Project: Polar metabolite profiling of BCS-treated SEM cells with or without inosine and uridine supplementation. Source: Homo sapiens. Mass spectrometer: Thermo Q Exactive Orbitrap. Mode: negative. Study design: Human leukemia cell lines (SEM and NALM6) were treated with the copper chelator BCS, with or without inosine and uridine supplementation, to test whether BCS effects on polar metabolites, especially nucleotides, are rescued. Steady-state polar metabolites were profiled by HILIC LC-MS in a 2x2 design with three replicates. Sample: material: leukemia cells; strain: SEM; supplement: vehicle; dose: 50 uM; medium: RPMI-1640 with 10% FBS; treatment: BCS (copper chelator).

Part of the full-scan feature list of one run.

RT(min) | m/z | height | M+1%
1.49 | 94.981 | 3.6e6 | -
1.86 | 279.164 | 3.4e6 | 20
1.86 | 846.592 | 1.9e6 | -
1.88 | 283.264 | 1.6e7 | 19
1.88 | 325.184 | 5.8e6 | 25
1.88 | 311.169 | 4.2e6 | 22
1.88 | 265.148 | 3.7e6 | 18
1.88 | 339.200 | 3.0e6 | -
1.88 | 281.249 | 1.9e6 | -
1.90 | 255.233 | 2.5e7 | 18
1.92 | 227.202 | 2.3e7 | 15
1.98 | 885.554 | 7.8e6 | 45
1.98 | 788.549 | 4.9e6 | 53
1.98 | 820.574 | 2.5e6 | -
2.02 | 850.005 | 7.7e6 | -
2.02 | 260.992 | 3.6e6 | -
2.02 | 423.020 | 3.1e6 | -
2.02 | 151.982 | 2.2e6 | -
2.04 | 306.985 | 6.0e7 | 13
2.04 | 332.006 | 1.0e7 | -
2.04 | 265.029 | 4.8e6 | -
2.05 | 422.996 | 7.0e8 | 19
2.05 | 226.018 | 1.6e8 | 9
2.05 | 153.998 | 1.0e8 | 7
2.05 | 349.009 | 7.6e6 | 14
2.05 | 275.979 | 3.3e6 | -
2.05 | 420.033 | 2.0e6 | -
2.07 | 379.006 | 6.3e8 | 17
2.07 | 333.014 | 9.2e7 | 16
2.07 | 847.005 | 9.1e7 | 41
2.07 | 350.975 | 5.2e7 | 15
2.07 | 242.013 | 2.9e7 | 11
2.07 | 152.990 | 1.6e7 | -
2.07 | 454.968 | 8.0e6 | 21
2.07 | 408.980 | 7.4e6 | 22
2.07 | 364.987 | 5.7e6 | 18
2.07 | 180.013 | 5.6e6 | -
2.07 | 94.114 | 4.2e6 | -
2.07 | 276.987 | 3.8e6 | -
2.07 | 851.003 | 3.2e6 | 27
2.07 | 224.003 | 2.5e6 | -
2.07 | 347.035 | 2.1e6 | -
2.07 | 259.984 | 1.9e6 | -
2.09 | 212.003 | 2.0e6 | -
2.09 | 305.019 | 1.9e6 | -
2.09 | 832.987 | 1.9e6 | 59
2.15 | 157.124 | 4.8e6 | 11
2.17 | 192.050 | 2.2e6 | -
2.17 | 333.091 | 1.8e6 | -
2.21 | 242.176 | 1.0e7 | 13
2.26 | 228.161 | 2.8e6 | 13
2.42 | 703.999 | 2.5e6 | 40
2.42 | 135.058 | 2.0e6 | -
2.44 | 155.987 | 9.5e6 | 7
2.44 | 129.057 | 2.9e6 | -
2.44 | 199.976 | 1.8e6 | -
2.46 | 259.031 | 1.7e7 | 31
2.55 | 94.981 | 3.9e6 | -
2.69 | 646.987 | 6.3e6 | 28
2.69 | 364.990 | 2.0e6 | -
2.76 | 121.031 | 1.9e6 | 9
2.78 | 94.981 | 3.6e6 | -
2.80 | 178.993 | 1.1e7 | 8
2.80 | 138.987 | 2.5e6 | -
2.82 | 110.992 | 3.9e6 | -
2.86 | 148.995 | 6.4e6 | 9
2.88 | 458.909 | 1.1e7 | 15
2.94 | 126.970 | 1.2e7 | -
2.97 | 426.937 | 2.0e8 | 17
2.97 | 292.964 | 1.0e7 | 13
2.97 | 338.958 | 6.2e6 | -
2.97 | 365.975 | 3.0e6 | -
3.01 | 151.982 | 2.0e6 | -
3.05 | 184.962 | 7.7e7 | 6
3.05 | 228.951 | 1.4e7 | -
3.05 | 425.003 | 1.9e6 | -
3.07 | 110.992 | 2.7e7 | -
3.09 | 154.964 | 3.1e7 | 7
3.09 | 139.991 | 9.2e6 | -
3.09 | 822.913 | 7.0e6 | -
3.11 | 155.994 | 5.1e6 | -
3.11 | 382.947 | 4.1e6 | 18
3.11 | 818.972 | 4.1e6 | 47
3.13 | 106.997 | 2.4e6 | -
3.15 | 126.970 | 1.3e7 | -
3.15 | 123.010 | 2.4e6 | -
3.15 | 291.956 | 1.9e6 | -
3.17 | 186.958 | 6.9e6 | -
3.17 | 142.964 | 3.4e6 | -
3.17 | 289.954 | 2.9e6 | -
3.17 | 136.005 | 2.2e6 | -
3.17 | 824.910 | 1.9e6 | -
3.20 | 410.960 | 2.9e6 | -
3.20 | 106.997 | 2.7e6 | -
3.22 | 823.915 | 2.2e6 | -
3.24 | 395.178 | 3.2e6 | -
3.24 | 242.176 | 1.9e6 | -
3.26 | 94.996 | 2.9e6 | -
3.26 | 87.996 | 2.0e6 | -
3.28 | 106.997 | 2.7e6 | -
3.28 | 138.993 | 2.0e6 | -
3.30 | 153.990 | 2.6e6 | -
3.36 | 200.984 | 1.8e6 | -
3.38 | 353.974 | 2.2e6 | -
3.40 | 306.967 | 3.3e6 | -
3.41 | 257.959 | 4.4e6 | -
3.41 | 395.173 | 3.7e6 | -
3.41 | 153.990 | 2.6e6 | -
3.41 | 178.988 | 2.1e6 | -
3.41 | 121.001 | 1.8e6 | -
3.45 | 258.008 | 4.2e6 | -
3.45 | 129.021 | 4.2e6 | -
3.45 | 257.950 | 2.6e6 | -
3.47 | 258.094 | 6.1e6 | -
3.49 | 258.088 | 4.5e6 | -
3.49 | 395.167 | 2.9e6 | -
3.49 | 234.985 | 2.4e6 | -
3.49 | 138.993 | 2.4e6 | -
3.51 | 258.011 | 2.7e6 | -
3.51 | 305.978 | 1.8e6 | -
3.53 | 151.982 | 7.2e6 | -
3.53 | 175.983 | 1.9e6 | -
3.55 | 106.997 | 4.9e6 | -
3.55 | 94.996 | 4.6e6 | -
3.55 | 123.988 | 3.5e6 | -
3.55 | 82.996 | 2.4e6 | -
3.57 | 394.754 | 3.8e6 | -
3.59 | 229.959 | 5.7e6 | -
3.61 | 212.985 | 4.5e6 | -
3.61 | 153.989 | 2.8e6 | -
3.61 | 257.943 | 1.8e6 | -
3.63 | 138.970 | 2.6e6 | -
3.63 | 257.938 | 2.2e6 | -
3.63 | 159.986 | 1.8e6 | -
3.64 | 110.992 | 5.6e7 | -
3.64 | 151.982 | 6.9e6 | -
3.64 | 171.989 | 6.8e6 | -
3.64 | 261.974 | 5.0e6 | -
3.64 | 198.003 | 3.4e6 | -
3.64 | 140.991 | 2.5e6 | -
3.64 | 258.024 | 2.4e6 | -
3.66 | 164.019 | 2.7e6 | -
3.68 | 155.977 | 2.1e6 | -
3.70 | 153.994 | 1.6e7 | -
3.70 | 154.986 | 1.1e7 | -
3.70 | 107.992 | 8.8e6 | -
3.70 | 275.972 | 8.3e6 | -
3.70 | 394.930 | 5.2e6 | -
3.70 | 235.978 | 2.4e6 | -
3.72 | 124.995 | 1.1e7 | -
3.72 | 260.969 | 2.3e6 | -
3.72 | 233.977 | 1.8e6 | -
3.74 | 201.993 | 5.7e6 | -
3.74 | 234.970 | 3.4e6 | -
3.74 | 258.011 | 3.1e6 | -
3.74 | 141.986 | 2.1e6 | -
3.76 | 172.024 | 1.0e7 | -
3.76 | 258.088 | 4.6e6 | -
3.76 | 306.967 | 4.0e6 | -
3.76 | 395.167 | 2.7e6 | -
3.78 | 233.982 | 1.9e7 | -
3.78 | 217.987 | 1.0e7 | -
3.78 | 257.875 | 5.6e6 | -
3.78 | 215.988 | 2.4e6 | -
3.80 | 87.885 | 1.8e7 | -
3.80 | 352.971 | 1.4e7 | -
3.80 | 168.985 | 9.8e6 | -
3.80 | 135.987 | 7.0e6 | -
3.80 | 185.970 | 5.0e6 | -
3.80 | 112.988 | 4.0e6 | -
3.82 | 350.975 | 1.5e8 | -
3.82 | 87.997 | 5.7e6 | -
3.82 | 257.955 | 5.2e6 | -
3.82 | 123.996 | 5.1e6 | -
3.82 | 201.022 | 4.0e6 | -
3.82 | 394.915 | 2.7e6 | -
3.82 | 258.015 | 1.8e6 | -
3.84 | 258.985 | 4.3e8 | -
3.84 | 259.977 | 2.7e8 | -
3.84 | 275.979 | 6.2e7 | -
3.84 | 273.976 | 6.2e7 | -
3.84 | 258.004 | 5.2e6 | -
3.84 | 395.007 | 3.3e6 | -
3.86 | 242.982 | 1.8e7 | -
3.86 | 309.984 | 7.8e6 | -
3.86 | 188.985 | 2.2e6 | -
3.86 | 139.031 | 1.8e6 | -
3.87 | 153.990 | 3.7e6 | -
3.87 | 305.978 | 2.1e6 | -
3.89 | 262.988 | 4.4e6 | -
3.89 | 173.027 | 1.9e6 | -
3.91 | 259.970 | 3.7e6 | -
3.93 | 151.982 | 8.5e6 | -
3.93 | 184.023 | 2.9e6 | -
3.93 | 207.983 | 2.7e6 | -
3.95 | 138.021 | 2.6e7 | -
3.95 | 140.983 | 2.1e7 | -
3.95 | 193.008 | 1.2e7 | -
3.95 | 214.988 | 4.3e6 | -
3.95 | 277.996 | 4.1e6 | -
